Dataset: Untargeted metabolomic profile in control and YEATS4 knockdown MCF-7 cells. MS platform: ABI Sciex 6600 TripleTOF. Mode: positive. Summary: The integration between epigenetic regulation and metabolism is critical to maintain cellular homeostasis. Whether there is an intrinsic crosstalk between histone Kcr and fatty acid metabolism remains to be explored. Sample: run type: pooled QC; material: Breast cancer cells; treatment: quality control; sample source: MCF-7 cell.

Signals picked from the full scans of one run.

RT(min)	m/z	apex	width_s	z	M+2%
4.29	324.064	2.4e3	3	-	-
4.29	236.083	2.0e3	18	-	-
4.30	270.212	3.9e3	5	-	-
4.30	99.981	2.7e3	19	-	-
4.30	226.104	1.5e3	8	-	-
4.31	252.061	9.7e3	7	1	-
4.31	248.087	4.2e3	15	-	-
4.31	329.053	2.1e3	4	-	-
4.31	346.060	1.8e3	4	-	-
4.32	331.130	3.7e3	3	-	-
4.32	338.981	3.2e3	3	-	-
4.32	125.029	2.6e3	6	-	-
4.32	368.289	2.4e3	3	-	-
4.32	178.093	2.1e3	5	-	-
4.32	486.043	1.7e3	4	-	-
4.32	249.054	1.6e3	5	-	-
4.32	298.002	1.6e3	3	-	-
4.32	284.592	1.5e3	6	-	-
4.33	240.129	1.3e4	3	1	-
4.33	315.187	1.1e4	4	-	-
4.33	300.141	3.7e3	3	-	-
4.34	85.030	1.4e4	4	-	-
4.34	217.484	8.4e3	4	-	-
4.34	144.106	8.1e3	4	-	-
4.34	181.054	6.5e3	3	-	-
4.34	488.160	5.0e3	5	1	-
4.34	437.296	3.0e3	3	-	-
4.34	274.985	2.4e3	18	-	-
4.35	353.098	1.4e4	5	1	-
4.35	346.008	9.9e3	5	-	-
4.35	506.120	8.2e3	4	-	-
4.35	359.053	6.2e3	3	-	-
4.35	83.000	4.8e3	19	-	-
4.35	303.136	4.2e3	5	-	-
4.35	303.998	2.5e3	7	-	-
4.35	392.109	2.4e3	3	-	-
4.35	401.105	2.2e3	7	-	-
4.35	502.156	2.1e3	3	-	-
4.35	323.002	1.9e3	16	-	-
4.35	372.335	1.5e3	4	-	-
4.36	232.057	1.0e4	4	-	-
4.36	102.058	9.1e3	4	-	-
4.36	524.078	7.2e3	3	-	-
4.36	246.056	4.8e3	3	-	-
4.36	468.170	4.0e3	3	-	-
4.36	347.064	3.9e3	4	-	-
4.36	522.146	3.2e3	5	1	-
4.36	452.190	2.6e3	3	-	-
4.36	356.044	2.6e3	3	-	-
4.36	262.541	2.3e3	4	-	-
4.36	61.012	2.1e3	3	-	-
4.36	655.177	1.9e3	3	-	-
4.36	536.194	1.6e3	5	-	-
4.36	526.069	1.6e3	3	-	-
4.36	343.074	1.6e3	3	-	-
4.37	229.039	1.1e4	5	-	-
4.37	148.048	7.3e3	3	-	-
4.37	253.562	6.0e3	3	-	-
4.37	270.017	5.6e3	4	-	-
4.37	417.082	5.2e3	7	-	-
4.37	341.093	4.1e3	6	-	-
4.37	540.107	3.1e3	3	-	-
4.37	141.043	2.8e3	16	-	-
4.37	303.993	2.5e3	4	-	-
4.37	375.076	2.2e3	5	-	-
4.37	451.069	2.0e3	4	-	-
4.37	412.620	1.5e3	4	-	-
4.38	244.088	6.0e3	3	-	-
4.38	201.167	3.6e3	5	-	-
4.38	330.028	3.4e3	5	-	-
4.38	205.093	3.1e3	12	-	-
4.38	310.134	2.2e3	7	-	-
4.38	336.144	2.2e3	4	-	-
4.38	536.186	2.1e3	14	-	-
4.38	190.009	1.5e3	5	-	-
4.39	244.583	3.8e3	7	-	-
4.41	111.007	1.6e3	18	-	-
4.42	189.130	4.1e3	4	-	-
4.42	282.130	3.2e3	7	1	-
4.42	362.036	2.9e3	17	1	-
4.42	268.114	1.6e3	13	-	-
4.42	252.597	1.6e3	7	-	-
4.43	328.051	1.5e4	11	1	-
4.43	157.022	7.0e3	19	-	-
4.43	87.102	4.9e3	12	-	-
4.43	312.072	4.3e3	18	1	17
4.43	286.039	4.1e3	18	-	-
4.43	122.085	3.0e3	6	-	-
4.43	287.101	1.7e3	4	-	-
4.43	260.967	1.7e3	18	-	-
4.43	252.599	1.6e3	6	-	-
4.44	71.954	1.5e4	19	-	-
4.44	330.073	1.3e4	3	-	-
4.44	124.028	1.2e4	20	-	-
4.44	159.002	7.0e3	11	-	-
4.44	235.605	2.7e3	10	-	-
4.44	486.046	2.2e3	11	1	-
4.44	357.121	2.1e3	11	-	-
4.44	433.114	1.8e3	7	-	-
4.46	240.996	9.4e3	17	1	16
4.46	414.970	5.0e3	11	1	-
4.46	146.085	3.9e3	3	-	-
4.46	246.142	3.5e3	4	-	-
4.46	175.112	2.4e3	3	-	-
4.46	410.058	2.1e3	17	1	-
4.47	162.081	2.8e3	4	-	-
4.47	398.991	2.1e3	11	1	16
4.48	139.054	6.4e3	3	-	-
4.48	338.980	4.0e3	11	1	-
4.48	198.983	1.9e3	13	-	-
4.49	180.082	6.7e3	3	-	-
4.49	214.961	6.1e3	12	-	-
4.49	138.070	5.5e3	3	-	-
4.49	260.170	3.2e3	7	1	-
4.52	215.147	1.1e4	4	-	-
4.53	180.984	3.3e3	11	-	-
4.53	269.124	1.5e3	4	-	-
4.55	136.066	3.6e3	12	-	-
4.55	547.310	2.8e3	4	-	-
4.55	155.086	1.5e3	5	-	-
4.56	141.070	5.1e3	3	-	-
4.56	123.059	5.0e3	3	-	-
4.56	183.049	3.6e3	3	-	-
4.56	536.294	3.0e3	4	-	-
4.56	300.203	1.5e3	5	-	-
4.57	295.074	4.3e3	3	-	-
4.57	321.971	3.5e3	4	-	-
4.57	451.963	2.6e3	4	-	-
4.57	286.187	2.2e3	5	-	-
4.57	310.978	1.7e3	5	-	-
4.57	237.096	1.5e3	5	-	-
4.59	189.023	4.4e3	4	-	-
4.59	222.018	2.7e3	4	-	-
4.59	593.561	2.4e3	3	-	-
4.60	523.067	1.4e4	4	1	23
4.60	396.039	1.3e4	3	-	-
4.60	1018.194	1.3e4	3	1	38
4.60	582.571	1.3e4	3	1	17
4.60	270.020	1.2e4	4	-	-
4.60	398.046	1.0e4	4	-	-
4.60	645.081	9.4e3	3	1	-
4.60	457.550	8.3e3	3	-	-
4.60	1145.214	7.9e3	3	-	-
4.60	387.050	7.9e3	3	-	-
4.60	770.102	7.6e3	3	1	-
4.60	789.078	7.2e3	3	1	38
4.60	707.591	6.9e3	3	1	-
4.60	1001.168	6.6e3	3	-	-
4.60	273.016	6.0e3	4	-	-
4.60	914.095	5.8e3	3	1	49
4.60	895.122	5.5e3	3	-	-
4.60	896.120	5.3e3	3	-	-
4.60	957.631	5.1e3	3	1	-
4.60	518.114	5.0e3	3	-	-
4.60	1144.226	4.5e3	3	-	-
4.60	832.614	4.5e3	3	-	-
4.60	388.050	4.4e3	3	-	-
4.60	583.072	4.1e3	3	1	-
4.60	257.127	4.0e3	3	-	-
4.60	521.057	3.7e3	3	-	-
4.60	1023.148	3.6e3	3	-	-
4.60	648.082	3.2e3	3	1	-
4.60	645.581	3.2e3	3	-	-
4.60	397.037	3.1e3	3	-	-
4.60	458.548	3.0e3	3	-	-
4.60	406.031	3.0e3	3	-	-
4.60	699.609	2.9e3	3	-	-
4.60	400.040	2.8e3	2	-	-
4.60	125.647	2.5e3	3	-	-
4.60	601.545	2.5e3	3	1	-
4.60	1148.165	2.4e3	3	-	-
4.60	726.565	2.4e3	3	1	-
4.60	574.582	2.3e3	3	2	-
4.60	689.112	2.2e3	3	-	-
4.60	898.123	2.2e3	3	-	-
4.60	762.117	2.1e3	3	-	-
4.60	632.185	2.0e3	3	-	-
4.60	468.535	2.0e3	3	-	-
4.60	718.583	1.8e3	3	-	-
4.60	531.049	1.7e3	3	-	-
4.60	274.016	1.6e3	3	-	-
4.60	657.067	1.5e3	3	-	-
4.61	205.003	1.2e4	4	-	-
4.61	539.036	6.6e3	4	-	-
4.61	433.263	4.0e3	4	-	-
4.61	447.256	3.8e3	3	1	-
4.61	665.055	2.6e3	3	-	-
4.61	476.524	2.5e3	3	-	-
4.61	541.031	2.0e3	3	-	-
4.61	666.050	2.0e3	3	-	-
4.61	223.997	1.8e3	4	-	-
4.62	269.170	1.2e4	5	-	-
4.62	576.982	3.1e3	4	-	-
4.62	686.034	1.9e3	2	-	-
4.62	102.935	1.8e3	4	-	-
4.62	171.081	1.8e3	6	-	-
4.62	827.024	1.5e3	3	-	-
4.62	731.426	1.5e3	3	-	-
4.63	220.037	1.2e4	3	-	-
4.63	121.068	1.2e4	3	-	-
